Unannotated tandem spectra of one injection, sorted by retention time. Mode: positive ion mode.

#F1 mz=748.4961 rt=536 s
m/e | rel_int
725.4987 | 406
725.8328 | 417
726.1661 | 273
726.5029 | 128
726.8384 | 44
744.8449 | 621
745.1810 | 999
745.5142 | 794
745.8505 | 375
746.1848 | 130

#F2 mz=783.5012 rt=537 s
m/e | rel_int
725.4980 | 837
725.8323 | 999
726.1669 | 739
726.5001 | 370
726.8346 | 116
727.1638 | 43

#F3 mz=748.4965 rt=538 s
m/e | rel_int
725.4976 | 348
725.8320 | 446
726.1679 | 252
726.5006 | 124
726.8326 | 50
744.8444 | 644
745.1802 | 999
745.5142 | 746
745.8486 | 370
746.1810 | 145
746.5092 | 42

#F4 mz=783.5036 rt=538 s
m/e | rel_int
725.4976 | 782
725.8320 | 999
726.1667 | 625
726.5012 | 347
726.8376 | 136
727.1683 | 51

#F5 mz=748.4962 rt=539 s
m/e | rel_int
725.4990 | 348
725.8322 | 375
726.1671 | 246
726.5016 | 120
744.8450 | 656
745.1795 | 999
745.5145 | 750
745.8491 | 387
746.1826 | 143
746.5198 | 45

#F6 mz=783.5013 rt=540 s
m/e | rel_int
725.4968 | 716
725.8317 | 999
726.1668 | 551
726.5024 | 269
726.8349 | 132

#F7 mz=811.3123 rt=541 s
m/e | rel_int
473.9752 | 40
493.3226 | 41
725.4982 | 165
725.8317 | 216
726.1677 | 158
726.4999 | 76
745.1774 | 40
772.5133 | 61
772.7690 | 75
773.0205 | 68
773.2750 | 40
789.2059 | 41
807.8815 | 49
808.2203 | 249
808.5546 | 352
808.8907 | 236
809.0409 | 132
809.2229 | 127
809.2943 | 257
809.5447 | 290
809.7949 | 153
811.3111 | 999

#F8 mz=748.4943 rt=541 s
m/e | rel_int
725.4968 | 337
725.8314 | 366
726.1656 | 237
726.5029 | 81
726.8325 | 51
744.8437 | 627
745.1791 | 999
745.5131 | 740
745.8489 | 353
746.1820 | 166
746.5163 | 50

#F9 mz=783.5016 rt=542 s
m/e | rel_int
725.4968 | 989
725.8325 | 999
726.1653 | 686
726.4996 | 320
726.8344 | 145
727.1699 | 53
759.5197 | 61
759.8536 | 74

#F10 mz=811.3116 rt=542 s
m/e | rel_int
493.3206 | 41
725.4998 | 145
725.8314 | 245
726.1653 | 135
726.5029 | 42
744.8433 | 42
745.1778 | 57
772.5161 | 65
772.7699 | 77
773.0209 | 81
773.2715 | 47
789.2067 | 42
807.8792 | 38
808.2197 | 211
808.5532 | 303
808.8893 | 223
809.0397 | 114
809.2241 | 129
809.2922 | 216
809.5476 | 254
809.7926 | 115
811.3123 | 999

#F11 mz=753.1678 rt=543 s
m/e | rel_int
88.0708 | 40
685.4346 | 228
686.4412 | 90
687.4429 | 47
710.7259 | 90
725.4978 | 819
725.8324 | 999
726.1659 | 611
726.5027 | 356
726.8366 | 273
727.1638 | 117
735.9956 | 73
736.2430 | 68
736.4914 | 43
736.7386 | 57
749.8434 | 44
750.5057 | 120
750.7527 | 131
751.0069 | 173
751.2551 | 72
751.4966 | 76

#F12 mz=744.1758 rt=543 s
m/e | rel_int
117.0566 | 51
157.0734 | 56
186.9705 | 45
409.2560 | 48
438.7831 | 45
467.3017 | 75
496.3253 | 44
554.3652 | 51
563.3771 | 64
725.2419 | 73
725.4987 | 979
725.7361 | 66
725.8325 | 999
725.9849 | 53
726.1658 | 729
726.5015 | 272
726.8329 | 105
740.5096 | 226
740.8408 | 219
741.1811 | 116
741.4982 | 111
744.1718 | 865

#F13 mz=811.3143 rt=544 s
m/e | rel_int
725.4996 | 168
725.8307 | 155
726.1736 | 124
726.4996 | 74
744.8484 | 54
745.1766 | 68
745.5157 | 67
759.8583 | 56
772.5209 | 62
772.7690 | 115
773.0196 | 125
773.2711 | 77
807.8792 | 86
808.2194 | 222
808.5540 | 267
808.8895 | 206
809.0446 | 204
809.2227 | 106
809.2921 | 268
809.5455 | 265
809.7956 | 165
811.3130 | 999

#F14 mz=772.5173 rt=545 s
m/e | rel_int
687.4495 | 101
725.4973 | 796
725.8341 | 999
726.1682 | 502
726.4979 | 235
735.9940 | 71
736.2495 | 109
736.4919 | 80
744.1752 | 100
744.5087 | 153
744.8461 | 690
745.1799 | 830
745.5132 | 541
745.8484 | 388
746.1847 | 230
746.5129 | 98
768.8559 | 82
769.1866 | 166
769.5238 | 188
770.0195 | 70
770.5244 | 66
772.5148 | 346

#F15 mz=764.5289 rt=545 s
m/e | rel_int
685.4374 | 607
686.4403 | 152
725.4911 | 197
725.8322 | 194
726.1643 | 108
744.1797 | 127
744.5089 | 196
744.8468 | 729
745.1804 | 688
745.5150 | 427
745.8532 | 251
746.1873 | 90
746.9999 | 81
747.2502 | 142
747.5109 | 124
760.8583 | 93
761.5125 | 209
761.7594 | 399
762.0110 | 349
762.2654 | 307
762.5118 | 165
764.5298 | 999

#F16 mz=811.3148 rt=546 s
m/e | rel_int
725.4991 | 163
725.8335 | 215
726.1668 | 113
726.5023 | 70
744.8486 | 46
745.1838 | 70
764.1950 | 79
764.5315 | 56
772.5209 | 129
772.7696 | 152
773.0205 | 102
773.2705 | 69
773.5181 | 48
808.2261 | 204
808.5561 | 259
808.8914 | 239
809.0472 | 158
809.2271 | 116
809.2967 | 315
809.5491 | 371
809.7994 | 222
811.3157 | 999

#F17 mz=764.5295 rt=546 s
m/e | rel_int
685.4387 | 395
686.4447 | 148
725.5015 | 133
725.8333 | 110
726.1701 | 126
744.1756 | 82
744.5121 | 101
744.8466 | 788
745.1827 | 726
745.5162 | 418
745.8501 | 190
746.9995 | 66
747.2491 | 96
747.5084 | 73
760.8551 | 74
761.5121 | 280
761.7639 | 407
762.0151 | 473
762.2681 | 235
762.5109 | 170
762.7613 | 71
764.5323 | 999

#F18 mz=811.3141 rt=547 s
m/e | rel_int
725.5005 | 109
725.8323 | 190
726.1713 | 109
726.4971 | 52
745.1828 | 50
745.5195 | 73
759.8547 | 55
764.1893 | 57
772.5197 | 102
772.7692 | 153
773.0208 | 137
773.2740 | 84
807.5440 | 49
808.2235 | 192
808.5560 | 301
808.8889 | 211
809.0438 | 213
809.2255 | 144
809.2928 | 271
809.5461 | 381
809.7964 | 205
811.3158 | 999

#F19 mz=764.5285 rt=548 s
m/e | rel_int
685.4371 | 288
686.4432 | 105
724.9877 | 73
725.2357 | 98
725.4944 | 162
726.1612 | 66
744.5099 | 92
744.8474 | 613
745.1799 | 590
745.5150 | 439
745.8498 | 217
746.1865 | 113
747.2546 | 84
747.7521 | 48
761.5138 | 273
761.7630 | 380
762.0159 | 427
762.2624 | 240
762.5137 | 130
762.7611 | 56
763.0161 | 54
764.5280 | 999

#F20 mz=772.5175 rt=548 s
m/e | rel_int
687.4454 | 114
725.4971 | 805
725.7365 | 78
725.8337 | 633
726.1694 | 318
726.4965 | 235
726.8360 | 78
735.9958 | 108
736.2444 | 123
736.4991 | 184
744.1719 | 149
744.8424 | 719
745.1823 | 999
745.5150 | 677
745.8495 | 445
746.1817 | 396
746.5200 | 83
769.1786 | 100
769.5215 | 141
769.7242 | 104
770.5227 | 79
772.5156 | 421

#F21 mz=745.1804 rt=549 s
m/e | rel_int
117.0564 | 8
215.1199 | 7
409.2557 | 7
438.2781 | 7
447.2856 | 11
467.3033 | 9
681.1307 | 9
681.4677 | 7
699.4701 | 9
699.7153 | 10
699.9646 | 10
700.2202 | 7
700.4775 | 7
724.9824 | 8
725.2378 | 12
725.4947 | 109
725.7380 | 8
725.8312 | 109
726.1655 | 57
726.5037 | 28
726.8322 | 10
745.1797 | 999

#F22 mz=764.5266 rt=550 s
m/e | rel_int
685.4362 | 190
686.4376 | 90
725.2391 | 87
725.4926 | 111
725.7366 | 57
725.8322 | 71
726.1735 | 44
744.1736 | 61
744.5079 | 57
744.8466 | 528
745.1799 | 505
745.5111 | 258
745.8474 | 167
746.1777 | 56
747.5001 | 47
761.5117 | 225
761.7606 | 342
762.0099 | 300
762.2609 | 281
762.5159 | 107
762.7588 | 56
764.5281 | 999

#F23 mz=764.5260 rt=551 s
m/e | rel_int
685.4351 | 162
686.4406 | 63
724.9914 | 47
725.2328 | 75
725.4967 | 64
725.8351 | 40
726.1639 | 44
744.1764 | 55
744.5027 | 41
744.8450 | 519
745.1790 | 475
745.5148 | 241
745.8470 | 111
746.1821 | 51
747.2509 | 44
761.5127 | 220
761.7614 | 368
762.0123 | 341
762.2604 | 239
762.5097 | 168
762.7667 | 65
764.5268 | 999

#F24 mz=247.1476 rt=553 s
m/e | rel_int
107.0239 | 117
124.0535 | 999
125.0556 | 40
148.0572 | 342
165.0846 | 87
184.8597 | 44

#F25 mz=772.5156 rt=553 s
m/e | rel_int
725.2297 | 186
725.4949 | 548
725.8314 | 363
726.0004 | 64
726.1674 | 233
726.5048 | 110
735.9899 | 91
736.2428 | 199
736.4957 | 200
736.7420 | 84
744.5040 | 74
744.8457 | 627
745.1808 | 999
745.5161 | 740
745.8483 | 379
746.1902 | 179
750.5145 | 85
750.7607 | 88
769.1851 | 107
769.5122 | 77
770.1160 | 67
772.5148 | 370

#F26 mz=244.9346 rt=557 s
m/e | rel_int
80.9068 | 134
83.0190 | 46
104.9561 | 59
107.0239 | 103
124.0527 | 999
125.0552 | 44
148.0563 | 232
165.0845 | 51
184.8640 | 66

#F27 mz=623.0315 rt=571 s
m/e | rel_int
228.9624 | 84
238.9187 | 50
269.9204 | 45
287.9330 | 45
289.9276 | 68
311.9327 | 46
331.9424 | 122
351.9475 | 94
353.9459 | 47
373.9528 | 53
393.9622 | 211
395.9578 | 69
413.9675 | 132
415.9658 | 125
455.9802 | 202
457.9772 | 85
475.9889 | 196
477.9860 | 424
540.0038 | 999
541.0050 | 96
558.0157 | 313
623.0311 | 822

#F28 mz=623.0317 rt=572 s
m/e | rel_int
125.9582 | 44
269.9194 | 50
274.9157 | 46
287.9354 | 42
289.9283 | 86
291.9233 | 46
311.9319 | 49
331.9403 | 145
349.9516 | 42
351.9494 | 96
393.9627 | 217
413.9700 | 130
415.9660 | 132
455.9813 | 212
457.9766 | 50
475.9876 | 220
477.9845 | 358
478.9834 | 42
540.0032 | 999
541.0068 | 70
558.0149 | 314
623.0310 | 829

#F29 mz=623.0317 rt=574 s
m/e | rel_int
125.9586 | 51
269.9205 | 49
289.9273 | 73
290.9123 | 70
329.9468 | 63
331.9426 | 157
351.9485 | 100
353.9442 | 49
371.9584 | 46
393.9616 | 257
395.9576 | 54
413.9693 | 160
415.9637 | 144
455.9818 | 223
457.9768 | 78
475.9903 | 236
477.9837 | 390
540.0035 | 999
541.0072 | 97
558.0152 | 352
559.0186 | 44
623.0320 | 785

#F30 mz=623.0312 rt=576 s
m/e | rel_int
269.9199 | 44
287.9314 | 49
289.9277 | 75
291.9223 | 40
311.9350 | 43
331.9410 | 141
351.9474 | 89
352.9318 | 41
353.9467 | 48
393.9617 | 237
395.9572 | 53
413.9695 | 175
415.9644 | 149
455.9807 | 206
457.9785 | 58
475.9889 | 217
477.9840 | 417
478.9826 | 50
540.0037 | 999
541.0062 | 90
558.0156 | 356
623.0313 | 739

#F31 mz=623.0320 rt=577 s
m/e | rel_int
269.9196 | 48
287.9305 | 58
289.9270 | 71
290.9127 | 55
291.9247 | 44
311.9341 | 44
329.9449 | 50
331.9420 | 130
351.9495 | 96
352.9316 | 44
373.9537 | 46
393.9615 | 216
413.9689 | 148
415.9645 | 139
455.9812 | 232
457.9767 | 77
475.9883 | 244
477.9850 | 390
540.0028 | 999
541.0035 | 92
558.0148 | 319
623.0313 | 770

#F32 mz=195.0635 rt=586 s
m/e | rel_int
70.9140 | 215
72.8936 | 394
90.9083 | 131
110.0355 | 106
111.9487 | 86
114.9120 | 139
123.0081 | 82
130.9298 | 60
132.9259 | 999
138.0344 | 440
142.9231 | 254
148.9435 | 63
150.9392 | 876
155.9449 | 109
168.9522 | 101
173.9577 | 98
195.0639 | 132

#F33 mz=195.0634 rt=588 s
m/e | rel_int
70.9139 | 196
72.8936 | 386
83.0198 | 44
90.9082 | 115
100.9055 | 48
110.0348 | 169
111.9479 | 101
114.9129 | 122
123.0089 | 93
130.9301 | 67
132.9259 | 999
138.0346 | 579
139.0383 | 45
142.9228 | 265
148.9440 | 76
150.9391 | 914
155.9455 | 123
168.9514 | 112
173.9574 | 100
195.0641 | 140

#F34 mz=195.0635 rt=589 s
m/e | rel_int
70.9138 | 200
72.8939 | 340
83.0202 | 50
90.9082 | 122
110.0350 | 184
111.9487 | 127
114.9127 | 121
123.0093 | 110
130.9299 | 89
132.9257 | 999
138.0347 | 657
142.9229 | 252
148.9429 | 64
150.9390 | 970
155.9452 | 115
168.9522 | 116
173.9568 | 81
195.0641 | 168

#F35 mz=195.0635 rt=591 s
m/e | rel_int
70.0208 | 52
70.9142 | 200
72.8937 | 424
83.0197 | 74
88.9284 | 49
90.9077 | 140
110.0356 | 215
111.9485 | 66
114.9121 | 117
123.0089 | 142
130.9302 | 75
132.9259 | 999
138.0349 | 769
142.9232 | 220
148.9426 | 71
150.9390 | 872
154.0445 | 63
155.9444 | 119
168.9525 | 119
173.9586 | 89
195.0630 | 238

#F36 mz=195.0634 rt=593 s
m/e | rel_int
70.9139 | 173
72.8937 | 317
83.0203 | 69
90.9082 | 111
98.0220 | 74
110.0352 | 233
111.9483 | 88
114.9130 | 142
123.0084 | 105
124.0777 | 49
129.9624 | 50
130.9303 | 71
132.9258 | 999
138.0343 | 843
142.9232 | 269
148.9426 | 84
150.9389 | 924
154.0443 | 65
155.9450 | 157
168.9516 | 122
173.9581 | 110
195.0639 | 231

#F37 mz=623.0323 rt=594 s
m/e | rel_int
269.9203 | 48
287.9315 | 52
289.9293 | 82
290.9119 | 56
291.9227 | 44
329.9449 | 51
331.9421 | 133
351.9485 | 101
353.9460 | 44
373.9544 | 52
393.9622 | 285
395.9576 | 55
413.9692 | 168
415.9651 | 153
455.9819 | 227
457.9779 | 67
475.9880 | 240
477.9841 | 425
540.0035 | 999
541.0042 | 90
558.0138 | 327
623.0308 | 764

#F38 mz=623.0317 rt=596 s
m/e | rel_int
269.9208 | 63
287.9326 | 57
289.9273 | 85
291.9242 | 56
311.9348 | 45
329.9458 | 48
331.9413 | 147
333.9373 | 59
351.9490 | 107
353.9447 | 64
373.9542 | 49
393.9620 | 236
413.9688 | 162
415.9650 | 151
455.9821 | 226
457.9764 | 72
475.9886 | 237
477.9849 | 422
540.0034 | 999
541.0049 | 83
558.0153 | 334
623.0313 | 718

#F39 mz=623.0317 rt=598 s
m/e | rel_int
125.9584 | 47
269.9201 | 57
287.9316 | 47
289.9284 | 85
290.9109 | 58
329.9456 | 49
331.9406 | 158
351.9480 | 101
353.9440 | 63
373.9560 | 51
393.9618 | 270
395.9583 | 53
413.9702 | 167
415.9650 | 168
455.9815 | 221
457.9767 | 79
475.9885 | 247
477.9848 | 389
540.0040 | 999
541.0071 | 95
558.0146 | 340
623.0312 | 800

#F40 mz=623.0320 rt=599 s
m/e | rel_int
287.9318 | 56
289.9283 | 93
290.9121 | 49
291.9239 | 56
329.9447 | 50
331.9409 | 141
351.9480 | 98
353.9445 | 59
373.9542 | 54
393.9619 | 269
395.9566 | 50
413.9684 | 178
415.9640 | 135
455.9817 | 234
457.9767 | 73
475.9887 | 253
477.9837 | 412
478.9829 | 53
540.0031 | 999
541.0047 | 92
558.0146 | 359
623.0305 | 796

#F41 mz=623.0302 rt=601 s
m/e | rel_int
269.9187 | 54
287.9311 | 62
289.9269 | 82
290.9112 | 51
329.9448 | 50
331.9411 | 148
333.9377 | 47
351.9481 | 102
353.9432 | 58
373.9535 | 44
393.9607 | 266
395.9571 | 52
413.9667 | 173
415.9637 | 128
455.9801 | 217
457.9773 | 69
475.9870 | 245
477.9830 | 411
540.0020 | 999
541.0051 | 85
558.0132 | 309
623.0298 | 730

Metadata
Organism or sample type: Paenibacillus
Acquired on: impact HD
Medium: Nutrient Broth
Material: bacterial culture extract
Treatment: no additive
Time: 96 h
Study: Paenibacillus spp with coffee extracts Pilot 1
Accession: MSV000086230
